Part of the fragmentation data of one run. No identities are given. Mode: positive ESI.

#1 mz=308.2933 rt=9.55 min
135.1112 15
151.1068 16
163.1073 18
165.1222 19
181.1181 15
185.8892 16
193.1529 20
247.2020 100
248.2047 26
275.1970 20

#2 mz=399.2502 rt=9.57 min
141.9524 2
158.1485 2
194.1121 1
244.7875 2
283.2607 18
284.2630 3
296.2940 2
311.2922 100
312.2958 18
313.2996 3

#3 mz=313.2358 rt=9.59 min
121.0958 31
131.0797 22
133.0953 21
133.9235 22
135.1114 28
147.1116 25
155.1018 26
161.1276 20
247.2023 100
255.2286 66

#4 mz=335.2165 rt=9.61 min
135.1112 13
164.8699 27
206.1103 37
220.1266 100
221.1303 16
240.2645 14
267.8402 14
278.2428 16
285.8491 15
332.3287 13

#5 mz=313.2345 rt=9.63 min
121.0956 25
135.1115 30
155.1022 27
163.1066 31
165.1223 28
179.1382 26
247.2019 100
248.2044 30
255.2287 57
275.1982 25

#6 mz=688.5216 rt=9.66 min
133.0800 63
155.1010 37
177.1074 91
194.1103 39
280.2625 34
318.2375 100
319.2418 33
366.2594 39
503.3055 37
549.5238 83

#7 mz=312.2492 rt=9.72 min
169.1170 53
247.2020 63
255.2288 26
261.2179 46
275.1983 80
277.2134 91
279.2294 87
293.2086 100
293.2456 39
295.2237 57

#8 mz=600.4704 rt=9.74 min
133.0801 48
177.1072 66
215.1236 100
221.1343 21
290.2058 19
311.2922 98
312.2942 22
318.2378 65
371.2255 17
415.2524 42

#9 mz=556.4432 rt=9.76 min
133.0806 100
177.1073 90
221.1352 28
283.1741 28
283.2599 26
311.2922 86
327.1997 36
340.3196 44
369.2277 25
371.2261 84

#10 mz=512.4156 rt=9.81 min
133.0798 100
155.1014 22
174.9467 22
177.1074 71
192.9567 23
202.9524 28
215.9731 62
238.1014 28
277.2136 22
327.1997 60

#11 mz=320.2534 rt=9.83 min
121.0955 32
135.1110 35
135.9205 36
172.8566 35
219.1699 100
220.1716 32
255.2286 67
256.2325 50
261.2164 30
318.2381 79

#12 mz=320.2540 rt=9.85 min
121.0950 36
161.1267 26
169.0139 31
172.8569 37
185.9909 28
219.1692 100
235.8472 35
255.2293 55
256.2319 23
318.2396 55

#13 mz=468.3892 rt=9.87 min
155.1014 26
170.1125 100
171.1163 13
172.1277 24
245.2232 12
263.2345 25
277.2136 22
279.2296 17
280.2599 30
283.1725 12

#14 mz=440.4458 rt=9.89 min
139.1060 3
141.9532 3
157.1168 12
169.9975 4
184.0129 3
213.1805 4
227.1957 3
228.2649 5
366.3722 3
440.4459 100

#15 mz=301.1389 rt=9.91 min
121.0955 25
155.1015 25
165.9726 42
172.8569 52
189.8607 100
194.9368 25
199.8564 49
207.8721 42
212.2328 29
256.2614 32

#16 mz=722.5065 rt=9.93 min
133.0809 40
177.1065 32
194.1107 22
247.2022 62
248.2056 21
273.2183 21
291.2295 100
318.2402 24
385.1836 35
395.2751 20

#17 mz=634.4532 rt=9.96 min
133.0805 22
177.1071 20
209.1132 12
247.2018 40
291.2289 78
292.2317 14
318.2382 100
319.2421 22
320.2532 16
336.2495 16

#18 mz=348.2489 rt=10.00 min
137.1013 16
227.1967 30
245.0582 14
247.0745 100
248.0776 33
263.0712 13
265.0844 35
291.0646 66
292.0684 15
302.2446 18

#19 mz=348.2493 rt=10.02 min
137.1020 14
227.1968 20
245.0598 18
247.0750 100
248.0774 15
291.0661 67
292.0670 22
302.2444 48
303.2465 14
310.0757 14

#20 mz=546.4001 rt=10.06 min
133.0807 25
165.0858 33
177.1070 22
209.1130 23
247.2020 69
248.2057 17
291.2293 100
292.2328 22
302.2440 12
403.2327 12

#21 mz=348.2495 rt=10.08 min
125.0894 18
147.1113 19
161.1257 20
227.1963 41
236.1221 29
245.0584 25
247.0742 100
265.0864 15
291.0664 59
302.2426 46

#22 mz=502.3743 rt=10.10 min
133.0801 10
165.0860 21
209.1129 14
247.2024 39
256.2597 10
266.2816 45
268.2974 100
269.3005 10
291.2295 42
359.2065 11

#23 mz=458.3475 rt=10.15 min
121.0592 33
133.0797 40
165.0854 85
209.1125 33
228.2281 76
247.2014 100
291.1130 21
291.2297 86
292.2311 27
315.1788 33

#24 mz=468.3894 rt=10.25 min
133.0799 100
170.1120 56
177.1072 68
195.1177 21
227.1965 22
239.1453 26
263.2358 12
270.2395 21
277.2143 13
283.1725 92

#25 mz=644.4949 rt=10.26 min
133.0805 8
177.1074 8
277.2132 3
280.2607 5
302.2432 13
318.2383 100
319.2416 16
320.2522 4
334.2327 4
336.2492 4

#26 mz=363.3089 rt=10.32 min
133.0802 16
141.9528 23
176.1376 21
194.1102 26
195.1163 25
280.1506 22
318.2381 76
320.2543 100
321.2587 21
327.2687 16

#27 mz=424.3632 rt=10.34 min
155.1014 4
172.1276 13
177.1075 6
195.1185 4
239.1452 100
240.1485 11
324.3241 6
354.3726 10
407.3361 15
422.3226 3

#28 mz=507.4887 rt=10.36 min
219.2066 32
220.2102 7
237.2175 31
254.2447 100
255.2480 17
256.2596 11
266.2815 20
268.2972 79
269.3005 15
504.5139 8

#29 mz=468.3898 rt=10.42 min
177.1071 8
257.2444 8
280.2608 4
283.1728 36
284.1762 4
301.2712 5
451.3629 100
452.3668 26
453.3685 5
468.3893 23

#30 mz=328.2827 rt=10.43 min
121.0959 48
135.1111 63
149.1270 64
163.1433 55
215.8853 62
240.2648 72
247.2383 80
265.2504 58
282.2765 100
326.3760 47

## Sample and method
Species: Aspergillus fumigatus
MS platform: impact II
Strain: CBS144.89
Medium: EG:JM
Project: Aspergillus fumigatus CBS144.89 in different media
Accession: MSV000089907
